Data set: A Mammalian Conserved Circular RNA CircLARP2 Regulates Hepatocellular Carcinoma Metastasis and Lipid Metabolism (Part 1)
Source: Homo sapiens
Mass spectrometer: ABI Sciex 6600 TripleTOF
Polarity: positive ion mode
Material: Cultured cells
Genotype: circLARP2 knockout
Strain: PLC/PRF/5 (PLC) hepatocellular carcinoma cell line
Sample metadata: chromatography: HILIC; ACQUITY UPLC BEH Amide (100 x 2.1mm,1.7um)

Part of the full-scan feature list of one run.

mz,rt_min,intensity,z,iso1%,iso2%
379.133,8.23,2.2e3,-,-,-
243.159,8.24,1.4e4,-,-,-
184.657,8.24,3.2e3,-,-,-
80.973,8.26,1.1e4,-,-,-
485.304,8.26,1.1e4,1,34,-
243.071,8.26,3.1e3,-,-,-
319.996,8.26,2.9e3,-,-,-
426.137,8.27,2.5e3,-,-,-
371.604,8.28,9.9e3,-,-,-
742.201,8.28,8.4e3,1,42,14
417.861,8.28,3.7e3,-,-,-
87.100,8.28,2.5e3,-,-,-
184.513,8.28,2.4e3,-,-,-
920.338,8.28,2.2e3,-,-,-
205.153,8.29,5.7e3,-,-,-
126.003,8.29,3.2e3,-,-,-
393.132,8.29,2.3e3,-,-,-
222.028,8.30,1.2e4,-,-,-
246.178,8.30,5.7e3,-,-,-
184.738,8.30,3.8e3,-,-,-
465.115,8.30,2.4e3,-,-,-
366.000,8.31,1.7e4,-,-,-
189.159,8.31,1.4e4,1,14,-
260.199,8.31,4.5e3,-,-,-
187.079,8.31,3.9e3,-,-,-
282.042,8.31,3.6e3,-,-,-
755.248,8.31,3.5e3,-,-,-
573.185,8.31,2.4e3,-,-,-
166.063,8.32,1.7e4,-,-,-
948.455,8.32,9.0e3,-,-,-
386.217,8.32,2.7e3,-,-,-
948.216,8.32,8.0e3,2,104,-
487.101,8.32,6.0e3,-,-,-
198.087,8.32,4.1e3,-,-,-
146.979,8.33,8.0e3,-,-,-
733.267,8.34,8.4e3,-,-,-
1049.382,8.34,2.5e3,-,-,-
1054.336,8.35,4.3e3,-,-,-
184.732,8.35,4.2e3,-,-,-
592.157,8.35,4.1e3,-,-,-
405.092,8.35,3.0e3,-,-,-
243.078,8.36,5.0e3,-,-,-
1032.358,8.36,4.1e3,-,-,-
379.138,8.36,3.5e3,-,-,-
296.113,8.36,3.2e3,-,-,-
509.072,8.36,2.8e3,-,-,-
223.072,8.36,1.5e4,-,-,-
357.248,8.36,2.8e3,-,-,-
573.180,8.36,2.6e3,-,-,-
184.941,8.36,2.4e3,-,-,-
340.999,8.36,2.3e3,-,-,-
322.988,8.37,3.9e3,-,-,-
405.008,8.37,3.7e3,-,-,-
130.088,8.37,8.5e3,-,-,-
428.100,8.37,5.8e3,-,-,-
250.090,8.37,4.1e3,-,-,-
304.029,8.37,3.2e3,-,-,-
242.640,8.38,3.3e3,-,-,-
466.294,8.38,3.2e3,-,-,-
734.268,8.38,2.6e3,-,-,-
572.186,8.38,1.3e4,1,16,-
370.146,8.38,7.0e3,-,-,-
613.161,8.38,4.1e3,-,-,-
228.081,8.39,7.3e3,-,-,-
105.109,8.40,5.9e3,-,-,-
364.203,8.40,5.6e3,-,-,-
322.992,8.40,4.1e3,-,-,-
184.808,8.40,2.4e3,-,-,-
988.100,8.41,8.0e3,-,-,-
110.073,8.41,6.5e3,-,-,-
993.501,8.41,1.3e4,-,-,-
428.036,8.41,4.8e3,-,-,-
709.937,8.41,4.4e3,-,-,-
184.735,8.41,3.0e3,-,-,-
993.716,8.42,1.5e4,-,-,-
993.911,8.42,1.2e4,-,-,-
828.089,8.42,9.7e3,3,109,-
487.093,8.42,4.1e3,-,-,-
710.075,8.42,3.9e3,-,-,-
390.123,8.43,8.3e3,-,-,-
828.262,8.43,7.4e3,3,85,-
509.078,8.44,2.5e3,-,-,-
582.205,8.45,4.9e3,-,-,-
149.024,8.45,3.9e3,-,-,-
793.425,8.45,3.8e3,-,-,-
1194.409,8.45,3.5e3,1,45,-
379.136,8.45,3.5e3,-,-,-
124.085,8.46,5.1e3,-,-,-
264.042,8.46,4.4e3,-,-,-
288.174,8.47,3.9e3,-,-,-
401.143,8.47,3.6e3,-,-,-
366.135,8.47,3.1e3,-,-,-
1176.393,8.47,2.8e3,-,-,-
241.034,8.48,3.4e3,-,-,-
487.100,8.48,2.5e3,-,-,-
189.160,8.49,1.4e4,-,-,-
166.062,8.49,1.3e4,-,-,-
243.073,8.49,2.8e3,-,-,-
130.084,8.49,1.3e4,-,-,-
223.075,8.49,1.0e4,-,-,-
428.035,8.49,4.7e3,-,-,-
246.179,8.49,4.5e3,-,-,-
405.014,8.49,2.9e3,-,-,-
370.150,8.50,5.1e3,-,-,-
298.186,8.50,3.0e3,-,-,-
184.510,8.50,2.6e3,-,-,-
206.154,8.51,5.8e3,-,-,-
429.099,8.51,3.0e3,-,-,-
304.037,8.51,2.3e3,-,-,-
228.078,8.51,3.8e3,-,-,-
188.175,8.52,1.3e4,-,-,-
263.055,8.52,9.0e3,-,-,-
326.010,8.52,4.0e3,-,-,-
113.106,8.52,2.7e3,-,-,-
170.058,8.53,4.6e3,-,-,-
264.049,8.54,5.7e3,-,-,-
774.152,8.54,4.4e3,-,-,-
401.148,8.54,3.5e3,-,-,-
687.247,8.54,2.1e3,-,-,-
130.086,8.54,1.4e4,-,-,-
551.202,8.54,3.6e3,-,-,-
123.053,8.54,3.0e3,-,-,-
205.082,8.54,2.5e3,-,-,-
111.091,8.54,2.3e3,-,-,-
189.132,8.54,2.1e3,-,-,-
205.154,8.56,1.0e4,-,-,-
189.158,8.56,9.8e3,-,-,-
147.112,8.56,9.2e3,-,-,-
296.114,8.56,7.4e3,-,-,-
84.083,8.56,4.7e3,-,-,-
484.275,8.56,3.6e3,1,26,-
176.123,8.56,3.3e3,-,-,-
329.142,8.56,2.8e3,-,-,-
390.124,8.56,2.7e3,-,-,-
85.909,8.56,2.4e3,-,-,-
203.150,8.56,1.6e4,-,-,-
241.029,8.56,3.7e3,-,-,-
242.641,8.56,5.2e3,-,-,-
774.140,8.56,2.6e3,-,-,-
170.091,8.57,1.0e4,-,-,-
258.110,8.57,5.7e3,-,-,-
298.190,8.57,4.6e3,-,-,-
246.185,8.57,3.0e3,-,-,-
242.126,8.58,3.4e3,-,-,-
166.060,8.59,1.1e4,-,-,-
250.092,8.59,1.0e4,-,-,-
296.118,8.59,7.2e3,-,-,-
369.247,8.59,4.9e3,-,-,-
232.171,8.60,8.7e3,-,-,-
768.271,8.60,5.7e3,2,62,-
1023.432,8.60,3.8e3,-,-,-
1169.642,8.60,2.3e3,-,-,-
1169.920,8.60,2.3e3,-,-,-
400.146,8.60,1.4e4,-,-,-
204.084,8.60,3.2e3,-,-,-
309.163,8.60,2.8e3,-,-,-
279.156,8.60,2.3e3,-,-,-
349.245,8.61,3.7e3,-,-,-
1023.809,8.61,3.6e3,-,-,-
205.086,8.61,3.3e3,-,-,-
282.038,8.61,2.7e3,-,-,-
852.289,8.61,2.4e3,1,56,-
124.088,8.61,6.5e3,-,-,-
175.143,8.61,4.2e3,-,-,-
320.214,8.61,2.2e3,-,-,-
192.035,8.63,3.5e3,-,-,-
72.080,8.63,3.4e3,-,-,-
187.081,8.63,3.3e3,-,-,-
190.162,8.63,3.0e3,-,-,-
207.059,8.63,3.5e3,-,-,-
849.295,8.63,3.4e3,-,-,-
737.374,8.63,3.1e3,-,-,-
118.083,8.64,3.1e3,-,-,-
389.124,8.65,9.2e3,-,-,-
428.106,8.65,5.5e3,-,-,-
157.062,8.65,2.8e3,-,-,-
84.081,8.65,8.0e3,-,-,-
298.093,8.65,6.3e3,-,-,-
429.103,8.65,2.6e3,-,-,-
263.050,8.66,1.0e4,-,-,-
857.866,8.66,7.3e3,-,-,-
779.338,8.67,1.6e4,-,-,-
263.052,8.67,1.1e4,-,-,-
953.201,8.67,4.0e3,-,-,-
780.154,8.67,4.0e3,-,-,-
859.672,8.68,1.6e4,-,-,-
781.519,8.68,1.4e4,-,-,-
1071.964,8.68,1.3e4,-,-,-
659.906,8.68,1.2e4,-,-,-
859.568,8.68,1.1e4,-,-,-
781.609,8.68,1.1e4,-,-,-
203.149,8.68,1.0e4,-,-,-
1074.077,8.68,9.6e3,-,-,-
1072.086,8.68,8.4e3,-,-,-
955.184,8.68,7.8e3,-,-,-
660.055,8.68,7.5e3,-,-,-
954.746,8.68,6.8e3,3,233,-
857.971,8.68,5.9e3,-,-,-
1071.092,8.68,5.3e3,-,-,-
1073.959,8.68,5.1e3,2,187,-
